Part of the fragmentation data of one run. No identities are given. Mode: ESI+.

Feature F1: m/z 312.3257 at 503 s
mz: [95.0859, 121.0997, 124.1154, 131.0829, 141.0695, 169.0717, 179.0679, 179.1140, 187.1136, 227.0731, 242.2432, 265.0621, 310.3107, 312.3246]
intensity: [7, 5, 5, 6, 7, 5, 6, 7, 6, 7, 6, 7, 16, 100]

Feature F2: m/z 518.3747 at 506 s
mz: [249.0675, 305.1292, 306.1333, 361.1911, 362.1958, 363.1962, 417.2541, 418.2580, 473.3138, 474.3175]
intensity: [6, 27, 4, 100, 21, 3, 37, 11, 12, 3]

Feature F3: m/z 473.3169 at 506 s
mz: [249.0670, 250.0695, 305.1294, 306.1322, 361.1914, 362.1954, 363.1988, 417.2535, 418.2568]
intensity: [27, 5, 58, 12, 100, 22, 2, 13, 4]

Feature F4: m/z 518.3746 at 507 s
mz: [249.0675, 305.1284, 306.1346, 361.1920, 362.1939, 417.2537, 418.2570, 473.3174, 474.3147]
intensity: [8, 33, 5, 100, 20, 31, 6, 11, 3]

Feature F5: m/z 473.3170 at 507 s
mz: [106.0529, 107.0877, 147.1186, 149.1341, 157.1053, 173.0394, 249.0660, 250.0689, 305.1293, 306.1330, 307.1383, 361.1907, 362.1940, 417.2595, 418.2560]
intensity: [2, 3, 2, 2, 2, 3, 26, 6, 71, 11, 4, 100, 23, 12, 4]

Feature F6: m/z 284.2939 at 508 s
mz: [99.1040, 116.1103, 121.0689, 125.0863, 140.1369, 157.1135, 157.1724, 171.1198, 172.0568, 173.0976, 185.1352, 210.2251, 227.1883, 253.2736, 266.2831, 282.2847, 284.2935]
intensity: [5, 10, 7, 6, 7, 5, 5, 6, 6, 6, 5, 10, 5, 5, 16, 10, 100]

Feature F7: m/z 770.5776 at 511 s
mz: [117.0766, 121.0691, 126.0918, 135.1194, 138.0920, 156.1044, 184.0742, 185.0762, 245.2286, 259.2383, 262.2518, 265.2538, 272.2410, 273.2233, 274.2275, 282.2769, 290.2487, 291.2480, 300.2899, 308.2567, 364.3293, 378.3281, 403.3365, 420.3456, 421.3441, 438.3608, 572.5001, 590.5073]
intensity: [2, 4, 4, 3, 14, 7, 100, 3, 2, 2, 4, 2, 3, 5, 2, 4, 13, 8, 10, 5, 2, 2, 2, 9, 3, 3, 2, 3]

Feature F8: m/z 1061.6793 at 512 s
mz: [335.2185, 365.1595, 393.2215, 405.2248, 417.2234, 431.2347, 447.2359, 545.3418, 561.3386, 575.3520, 577.3333, 589.3301, 603.3519, 615.3458, 617.3658, 629.3649, 641.3677, 643.3812, 655.3848, 671.3716, 711.4485, 727.4799, 729.4562, 730.4548, 743.4709, 744.4732, 783.4600, 801.4794, 802.4800, 855.5652, 871.5546, 889.5660, 890.5695, 973.5902, 974.5917, 1061.6791]
intensity: [17, 13, 14, 18, 18, 14, 14, 18, 19, 14, 28, 27, 15, 18, 18, 21, 31, 13, 19, 14, 21, 21, 40, 22, 24, 16, 19, 63, 42, 20, 20, 69, 27, 36, 27, 100]

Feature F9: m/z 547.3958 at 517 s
mz: [123.0484, 127.0349, 133.1060, 137.1312, 139.0417, 159.1153, 169.1078, 175.0705, 192.1498, 206.1109, 217.1941, 224.1388, 254.1050, 261.1435, 267.2643, 277.1810, 283.2603, 284.3215, 299.2008, 313.2907, 319.1373, 321.1709, 374.9594, 375.2029, 431.2709, 432.2535, 443.3456, 444.3474, 445.3572, 475.0511, 479.3342, 488.3348, 494.0028, 509.3144, 545.3596, 547.3975]
intensity: [4, 5, 8, 4, 5, 7, 4, 5, 5, 5, 4, 5, 4, 4, 14, 4, 4, 6, 4, 5, 4, 4, 4, 21, 6, 4, 25, 15, 5, 4, 4, 4, 5, 19, 4, 100]

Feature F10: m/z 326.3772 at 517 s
mz: [95.0905, 99.0845, 102.0925, 121.0998, 136.1215, 139.1115, 156.1433, 159.1081, 201.0312, 215.0541, 215.1802, 216.0909, 228.2323, 237.0946, 256.2624, 286.3021, 324.3258, 326.3746]
intensity: [7, 7, 8, 8, 5, 5, 8, 5, 6, 4, 6, 5, 5, 4, 5, 5, 9, 100]

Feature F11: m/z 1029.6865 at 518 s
mz: [303.2321, 317.2112, 333.2031, 335.2192, 433.2489, 517.2821, 517.3425, 545.3459, 587.3525, 617.3649, 629.3600, 643.3792, 665.4737, 699.4359, 725.4803, 727.4812, 728.4863, 739.4792, 755.4754, 757.4745, 763.4694, 781.4832, 789.4760, 811.5562, 835.4945, 853.5056, 854.5182, 889.5837, 907.5909, 908.5931, 923.5867, 924.5874, 941.5982, 942.6071, 943.6008, 1029.6868]
intensity: [44, 24, 18, 33, 15, 14, 22, 16, 14, 16, 16, 15, 18, 15, 14, 16, 15, 17, 19, 20, 14, 32, 14, 21, 18, 56, 32, 14, 21, 14, 27, 26, 100, 54, 24, 86]

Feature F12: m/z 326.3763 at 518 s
mz: [102.0915, 107.0904, 166.1517, 185.1695, 228.0862, 282.0800, 282.3153, 284.2972, 309.1995, 324.3239, 326.3770]
intensity: [15, 4, 4, 4, 4, 3, 6, 5, 4, 17, 100]

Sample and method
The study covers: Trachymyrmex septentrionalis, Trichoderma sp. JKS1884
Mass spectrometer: maXis
Sample: treatment: Trichoderma sp. JKS1884; material: fungus garden; time: day 0; extract: dichloromethane:methanol 2:1
Title: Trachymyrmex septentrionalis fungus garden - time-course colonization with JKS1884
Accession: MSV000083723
